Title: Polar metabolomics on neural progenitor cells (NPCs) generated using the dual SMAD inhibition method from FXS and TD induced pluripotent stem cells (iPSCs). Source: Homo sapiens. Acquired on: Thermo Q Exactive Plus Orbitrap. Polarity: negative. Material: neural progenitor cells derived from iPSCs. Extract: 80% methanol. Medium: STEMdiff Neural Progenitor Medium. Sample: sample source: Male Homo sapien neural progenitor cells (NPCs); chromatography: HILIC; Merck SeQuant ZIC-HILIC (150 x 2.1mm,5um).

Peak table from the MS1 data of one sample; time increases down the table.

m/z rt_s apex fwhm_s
185.111 282 1.7e5 13
171.102 282 1.4e5 13
181.050 283 1.2e6 17
220.936 283 1.7e5 17
212.075 283 1.6e5 13
191.019 285 1.8e5 29
144.066 285 1.7e5 20
198.954 286 2.5e5 56
178.017 286 2.1e5 17
122.966 286 1.6e5 14
130.086 288 1.6e5 23
204.064 288 1.6e5 13
94.989 289 3.3e5 14
147.044 289 2.9e5 11
351.133 289 5.0e5 11
338.037 289 2.5e5 14
117.019 292 9.8e5 6
100.998 292 8.1e5 6
252.100 292 4.3e5 7
220.084 292 3.3e5 5
170.996 292 2.9e5 138
214.109 292 2.9e5 14
231.088 292 2.5e5 7
186.067 292 2.5e5 6
72.008 292 2.4e5 104
209.067 292 2.2e5 21
188.065 292 2.1e5 9
167.045 292 2.1e5 31
208.062 292 1.9e5 11
198.041 292 1.9e5 11
203.076 292 1.8e5 13
151.025 292 1.8e5 11
205.109 292 1.7e5 14
145.059 292 1.7e5 13
129.045 292 1.6e5 6
145.038 292 1.5e5 6
107.031 292 1.5e5 7
256.120 292 1.5e5 13
134.046 293 2.9e5 37
115.002 293 1.8e5 6
